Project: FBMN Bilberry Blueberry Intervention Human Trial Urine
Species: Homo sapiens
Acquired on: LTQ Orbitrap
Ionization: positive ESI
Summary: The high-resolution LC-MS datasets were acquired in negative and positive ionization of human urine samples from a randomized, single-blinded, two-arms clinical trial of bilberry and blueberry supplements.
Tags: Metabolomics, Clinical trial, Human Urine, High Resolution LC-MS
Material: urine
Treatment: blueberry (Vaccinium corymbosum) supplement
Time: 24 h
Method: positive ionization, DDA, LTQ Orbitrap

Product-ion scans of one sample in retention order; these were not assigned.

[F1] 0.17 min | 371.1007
strong (>30%): 355.0696
medium (5-30%): 127.8999 127.9163 127.9372 127.9800 127.9893 143.0272 153.0666 191.0638 191.0841 191.1021 191.1582 191.1811 191.1948 191.2131 199.7938 262.8238 302.1781 307.6652 315.8887 315.9781 316.1048 343.2798 348.9125 353.1933 363.6587
weak (<5%): 127.9642 128.0430

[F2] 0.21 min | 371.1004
strong (>30%): 355.0688
medium (5-30%): 127.8757 127.8935 127.9162 127.9361 127.9464 127.9790 127.9894 128.0308 143.0304 168.2075 191.0639 191.0854 191.1016 191.1311 191.1561 191.1787 191.1979 191.2204 199.7914 262.8211 307.6712 315.8059 316.1239 341.3598 343.2744 348.9373 353.1947

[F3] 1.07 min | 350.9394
strong (>30%): 158.9121 230.9897 252.9716
medium (5-30%): 215.0154 307.0406
weak (<5%): 127.9037 127.9902 128.0078 143.0276 156.9741 186.0226 191.0232 191.0448 191.0851 191.1241 191.2357 262.8083 291.0132 307.6682 316.1087 343.2558

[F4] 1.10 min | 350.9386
strong (>30%): 158.9121 230.9898 252.9717
medium (5-30%): 191.1321 215.0161 307.0416
weak (<5%): 127.9104 127.9527 127.9595 128.0181 128.0475 143.0302 191.0533 191.0765 191.1018 191.1104 191.1862 191.2279 199.7893 262.8151 291.0119 307.6729 315.8873 315.9314 316.0522 341.3616 343.2647 348.9358

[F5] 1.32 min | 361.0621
strong (>30%): 169.0353 185.0916 343.1958
medium (5-30%): 127.8521 127.8646 127.8769 127.8930 127.9341 127.9440 127.9889 143.0399 167.0816 191.0014 191.0376 191.0853 191.1110 191.1358 191.1506 191.2287 191.7764 226.1171 244.1288 262.1502 262.8114 270.1102 307.6923 315.1345 343.2632

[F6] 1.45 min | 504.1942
strong (>30%): 389.1296
medium (5-30%): 127.8726 127.8841 127.8947 127.9272 127.9367 127.9700 127.9839 128.0276 143.0273 191.0182 191.0293 191.0517 191.0859 191.0956 191.1134 191.1749 191.2020 199.7863 262.8270 307.6760 315.8586 341.3770 343.2785 371.1185 467.2415 474.9316 486.1814

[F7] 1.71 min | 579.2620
strong (>30%): 290.1343
medium (5-30%): 191.0016 191.0215 191.0591 191.1032 191.1691 191.2124 199.7890 226.1187 262.8287 272.1232 343.2848 467.2496 474.9128 572.1073
weak (<5%): 156.9740 191.1319 191.1942 191.2328 191.2476 262.8930 307.6672 315.8892 315.9558 328.8011 348.9219 353.1909 433.6536

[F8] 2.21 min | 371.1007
strong (>30%): 355.0690
medium (5-30%): 127.8748 127.8849 127.8984 127.9155 127.9548 127.9725 127.9980 128.0428 143.0330 156.9795 191.0299 191.0706 191.1084 191.1193 191.1720 191.2072 191.2235 191.2455 199.7925 262.8129 262.8401 307.6807 315.7277 315.9285 316.0998 343.2623 348.9235

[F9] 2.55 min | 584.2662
strong (>30%): 219.1336 366.1390 422.2120
medium (5-30%): 156.9748 170.9740 191.0927 191.1194 191.1376 191.1537 191.1691 191.1963 191.2251 199.7908 204.0865 262.8177 307.6671 315.8753 315.9200 315.9560 343.2724 348.9280 353.1887 467.2305 474.9225 572.1108
weak (<5%): 283.2902 316.2474 316.2968

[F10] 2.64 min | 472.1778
strong (>30%): 296.1486
medium (5-30%): 143.0344 343.2661 467.2211
weak (<5%): 127.9224 127.9371 127.9643 127.9759 128.0081 128.0213 128.0759 128.0978 156.9815 191.0866 191.1065 191.1278 191.1446 191.1760 191.2052 191.2410 191.7699 199.7903 237.0757 262.8135 307.6809 348.9156 351.1053

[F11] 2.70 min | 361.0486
strong (>30%): 273.0716 291.0819
medium (5-30%): 127.9354 127.9878 143.0367 191.0405 191.0648 191.0829 191.1013 191.1572 191.2147 192.0264 199.7932 262.8173 315.9889 317.0607 343.2698
weak (<5%): 127.8922 127.9099 127.9133 128.0025 128.0327 191.1793 191.1951 307.6708 316.0995 341.3384 341.3927

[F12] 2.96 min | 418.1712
strong (>30%): 400.1607
medium (5-30%): 127.9267 128.0325 128.0746 143.0291 191.0800 191.1024 191.1569 199.7937 225.0974 235.0821 242.0987 253.0938 262.8063 343.2600
weak (<5%): 127.8827 127.9499 127.9754 127.9849 127.9982 156.9755 191.0606 191.1229 191.2113 283.3026 307.6717 341.3860 348.9232

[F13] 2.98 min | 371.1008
strong (>30%): 355.0687
medium (5-30%): 127.9115 127.9251 127.9354 127.9457 127.9959 128.0169 128.0268 128.0470 143.0341 191.0697 191.0961 191.1218 191.1725 191.1957 191.2215 191.2432 191.7690 199.7921 262.8108 262.8431 307.6826 315.8636 316.1425 316.1948 343.2600 348.9331 353.2037

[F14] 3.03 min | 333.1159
strong (>30%): 157.0831
medium (5-30%): 127.9093 127.9187 127.9315 127.9430 127.9530 127.9851 128.0020 128.0165 128.0430 128.0524 143.0250 168.2015 170.9725 173.0605 191.0791 191.1043 191.1362 191.1814 191.2063 191.2431 199.7934 262.8104 273.7638
weak (<5%): 128.0849 128.0947 180.9479 280.7584

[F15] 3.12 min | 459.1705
strong (>30%): 326.1340
medium (5-30%): 127.9321 127.9574 127.9758 127.9970 128.0100 128.0258 128.0415 128.0842 128.1064 143.0291 191.0810 191.0979 191.1144 191.1605 191.1757 191.2046 191.2216 197.0915 199.7905 262.8152 307.6737 316.1897 341.4073 341.6885 343.2659 379.3108 441.1614

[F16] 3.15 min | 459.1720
strong (>30%): 197.0919 326.1338
medium (5-30%): 127.9146 127.9281 127.9399 127.9565 127.9731 127.9812 128.0291 128.0713 128.1131 143.0285 156.9737 191.0780 191.0995 191.1193 191.1550 191.2406 194.0276 199.7920 262.8177 283.0745 298.1383 307.6689 315.9659 341.3467 343.2713 441.1556

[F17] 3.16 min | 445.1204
strong (>30%): 429.0876
medium (5-30%): 127.9278 127.9488 127.9665 127.9896 128.0003 128.0785 143.0348 156.9819 191.0737 191.0916 191.1106 191.1304 191.1487 191.1656 191.1926 191.2096 191.7689 199.7930 262.8072 307.6839 315.9957 341.0167 341.3997 343.2563 357.0511 359.0279 383.8069

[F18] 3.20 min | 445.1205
strong (>30%): 427.1714 429.0877
medium (5-30%): 127.9363 127.9468 127.9677 127.9937 128.0034 128.0217 128.0496 128.0924 143.0294 156.9750 168.2040 191.0883 191.1096 191.1485 191.1869 191.2309 262.8181 289.2025 307.6679 315.8961 316.2274 323.1579 333.2994 341.0134 343.2701 357.0526

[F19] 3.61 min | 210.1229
strong (>30%): 151.0860 192.0946 193.1014
medium (5-30%): 68.8793 68.8875 68.8901 68.8939 68.8986 68.9069 68.9102 68.9150 68.9316 70.9211 127.9789 127.9991 128.0216 128.0359 128.0540 128.0827 128.1245 143.0215 170.9738 191.0889 191.1352 191.1547 191.1954 191.2351 199.7960

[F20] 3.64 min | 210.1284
strong (>30%): 192.0952 193.1014
medium (5-30%): 191.0889

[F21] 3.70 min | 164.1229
strong (>30%): 136.1055 137.1118
medium (5-30%): 68.8820 68.8993 122.0264 122.0900 127.9494 133.0837 134.0899 143.0249 145.0836 146.0902
weak (<5%): 51.9141 68.8902 68.8947 68.9157 68.9279 70.9214 127.9592 127.9787 127.9907 128.0231 128.0404 128.0642 128.1017 144.0780 146.0262 156.9706

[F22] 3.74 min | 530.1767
strong (>30%): 188.0701 205.0967
medium (5-30%): 143.0282 173.0649 191.2034 191.2278 191.2458 199.7965 262.8091 316.0913 316.2338 316.2537 341.3521 343.2581 348.9181 353.1906 467.2133 474.9122 480.7282
weak (<5%): 150.9287 191.1753 213.0802 237.9694 316.0025 316.0329 316.1370 316.3077 496.5125

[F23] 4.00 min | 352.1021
strong (>30%): 176.0701
medium (5-30%): 127.9211 127.9341 127.9460 127.9618 128.0024 128.0133 128.0571 128.0792 143.0247 156.9706 173.0595 191.0843 191.1111 191.1407 191.1945 191.2141 199.7912 262.8214 282.1595 315.8980 316.0505 316.1698 343.2744 348.9210

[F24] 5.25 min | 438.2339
strong (>30%): 394.2445
medium (5-30%): 127.9791 128.0203 128.0426 191.1314 191.1659 191.2167 220.1078 262.8220 263.1497 343.2767
weak (<5%): 127.9367 127.9468 127.9604 128.0297 128.0759 143.0282 191.1490 191.2390 199.7928 307.6678 311.3825 316.0073 316.1034 316.2066 341.3744 343.3426 353.1877

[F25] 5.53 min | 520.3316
strong (>30%): 503.3049
medium (5-30%): 143.0220 191.1337 191.1517 191.2250 199.7918 262.8140 316.0925 316.2782 343.2674 467.2273 474.9346
weak (<5%): 156.9680 191.1719 191.1920 244.9215 316.1445 341.3348 397.0933 456.4040 504.1111

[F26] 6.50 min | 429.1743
strong (>30%): 253.1406 318.9220 341.0173 359.0273
medium (5-30%): 127.9440 127.9659 127.9878 128.0103 128.0179 128.0456 143.0290 168.2011 191.0991 191.1185 191.1529 191.1964 191.2259 199.7921 208.9527 262.8161 268.2440 288.8336 307.6702 341.3286 343.2700 348.8930 353.1949 411.1373

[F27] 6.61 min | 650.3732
strong (>30%): 467.2043 474.3412 572.1191
medium (5-30%): 189.1752 191.1373 191.1593 191.1781 191.2147 191.2396 199.7937 201.9754 245.2993 262.8027 262.8268 307.6748 313.6615 315.9587 316.0709 316.1222 316.1835 343.2545 348.9229 393.0317 467.2585 474.9236 535.2147 556.7809 619.7648

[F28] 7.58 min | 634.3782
strong (>30%): 458.3475 467.2039
medium (5-30%): 173.0681 191.0731 191.0833 191.1042 191.1227 191.1469 191.1793 191.2303 199.7979 262.8038 282.2305 307.6783 316.0018 316.1446 343.2522 348.9152 353.1937 474.9014 525.6153 572.1290 619.3154 619.5226 619.6472

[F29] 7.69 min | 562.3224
strong (>30%): 386.2896
medium (5-30%): 191.0822 191.1631 262.8157 343.2679 467.2245
weak (<5%): 143.0225 168.2016 191.0620 191.1050 191.2196 191.2419 199.7944 315.9749 345.0208 348.9073 467.1204 467.3513 474.9297

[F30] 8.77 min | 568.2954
strong (>30%): 347.1696
medium (5-30%): 191.1976 231.1231 467.2088 551.2693
weak (<5%): 156.9731 168.1958 191.2283 199.7961 259.1195 262.8071 307.6649 316.1613 341.3774 343.2552 348.9251 351.8421 366.3493 474.9308

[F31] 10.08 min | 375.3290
strong (>30%): 313.2365
medium (5-30%): 211.2050
weak (<5%): 95.0850 123.1160 127.9934 128.0031 128.0209 128.0638 128.1070 128.1609 137.1321 143.0295 147.1204 191.1925 191.2253 191.2379 199.7920 262.8142 307.6740 316.1827 316.3753 341.6530 343.2658 348.9152

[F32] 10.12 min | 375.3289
strong (>30%): 313.2365
medium (5-30%): 211.2052
weak (<5%): 123.1164 127.9467 127.9850 127.9922 128.0155 128.0273 128.0431 128.0624 128.0782 128.0972 128.1229 128.1654 143.0297 147.1205 191.1745 191.1948 191.2208 199.7919 229.2141 262.8061 307.6720 315.9685 316.0165 316.1279 343.2576 348.9217

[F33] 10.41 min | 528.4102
strong (>30%): 511.3832
medium (5-30%): 143.0306 184.0628 191.0753 191.1026 191.1191 191.1340 191.1445 191.1851 191.2089 191.2282 191.2438 199.7936 244.9700 262.8214 264.2100 315.8803 316.0397 316.1513 343.2759 408.3343 467.0794 467.1730 467.2345 467.3935 474.9358 476.1658
weak (<5%): 258.0691

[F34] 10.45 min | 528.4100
strong (>30%): 467.2213 511.3827
medium (5-30%): 139.0092 143.0239 156.9693 170.9759 180.1293 191.0660 191.0834 191.1028 191.1207 191.1636 199.7959 241.8527 241.8739 262.8153 315.8174 315.9753 316.1858 341.6709 343.2697 348.9265 357.9162 371.2254 474.9305
weak (<5%): 191.2375

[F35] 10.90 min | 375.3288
strong (>30%): 313.2366
medium (5-30%): 127.9645 127.9753 127.9984 128.0058 128.0377 128.0596 128.0968 128.1126 128.1392 143.0390 168.1888 191.1600 191.2014 191.2152 191.2462 191.7755 199.7933 211.2054 262.7916 280.1206 307.6891 316.1116 316.1341 341.4017 343.2387 348.9224 353.2173

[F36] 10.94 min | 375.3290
strong (>30%): 313.2365
medium (5-30%): 127.9316 127.9417 127.9732 127.9840 128.0162 128.0280 128.0482 128.0913 128.1066 143.0360 191.1005 191.1148 191.1574 191.1887 191.2135 191.2345 191.7713 199.7968 211.2054 262.8114 307.6874 315.9534 316.2146 343.2635 348.9159
weak (<5%): 123.1160 316.0294

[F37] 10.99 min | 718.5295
strong (>30%): 701.5037
medium (5-30%): 191.1292 191.1558 191.1736 191.1902 191.2404 199.7965 262.8121 287.2611 307.6670 316.1299 316.2479 341.3267 343.2661 353.1915 467.2187 474.9088 506.9601 572.1062 619.5544 672.7909
weak (<5%): 341.3958 343.2214 380.9293 533.3767 619.6781 656.1478 692.9998

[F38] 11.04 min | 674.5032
strong (>30%): 657.4772
medium (5-30%): 191.1190 191.1374 191.1736 191.2168 191.2451 199.7905 243.2332 262.8235 307.6778 343.2794 348.9251 467.2377 474.9287 503.3082 539.8983 572.1211 619.3146 672.8170
weak (<5%): 178.8115 315.9936 396.8163 440.8550 523.2737 555.5368 619.4418 619.5530 619.7441

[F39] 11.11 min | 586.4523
strong (>30%): 569.4246
medium (5-30%): 191.1765 287.2575 415.2540 467.2128 572.0753
weak (<5%): 156.9660 168.1993 191.0997 191.1197 191.1386 191.2040 191.2355 199.7921 243.2325 262.8088 283.7868 315.9096 315.9419 316.1118 316.2484 343.2600 348.9240 383.8415 474.9244 481.3718 499.7022 525.3934

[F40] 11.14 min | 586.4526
strong (>30%): 467.2251 569.4238 572.1166
medium (5-30%): 156.9768 170.9755 191.1223 191.1485 191.1672 191.1964 191.2172 191.2382 199.7937 205.9755 237.0963 262.8162 279.9147 283.2932 307.6749 315.9741 316.0317 316.1143 316.2433 341.4160 343.2671 348.9294 353.1921 451.9197 474.9292

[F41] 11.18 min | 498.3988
strong (>30%): 481.3723
medium (5-30%): 127.9862 143.0236 191.1384 191.1561 191.2277 262.8041 327.2016 343.2559 467.2064 474.9206
weak (<5%): 127.9639 127.9750 128.0118 128.0368 128.0464 128.0880 128.1284 156.9693 191.0813 191.1769 191.1828 191.2063 199.7907 243.2331 315.9508 316.1010 341.6604

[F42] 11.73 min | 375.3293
strong (>30%): 313.2367
medium (5-30%): 104.9640 127.9571 127.9899 127.9986 128.0178 128.0250 128.0365 128.0562 128.0684 128.0871 128.1107 143.0243 173.0603 190.8059 191.1942 191.2332 199.7924 211.2049 249.0834 262.8107 316.0074 316.1676 316.2022 320.3082 343.2620 348.9149 353.1817

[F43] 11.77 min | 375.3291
strong (>30%): 313.2366
medium (5-30%): 127.9415 127.9603 127.9792 127.9917 128.0027 128.0094 128.0204 128.0311 128.0808 128.0886 128.1009 128.1227 143.0168 168.1987 170.9750 191.1815 191.2045 191.2345 199.7917 211.2047 262.8063 316.0444 316.1114 341.4007 343.2603 348.9249 353.1648

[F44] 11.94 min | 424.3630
strong (>30%): 407.3357
medium (5-30%): 127.9510 127.9638 127.9715 127.9926 128.0239 128.0462 128.0887 128.1033 128.1126 128.1401 143.0271 156.9737 191.1281 191.1485 191.1663 191.1861 191.2136 191.2449 199.7879 262.8042 307.6688 316.1293 316.2463 341.4146 343.2500 348.9006 414.3703
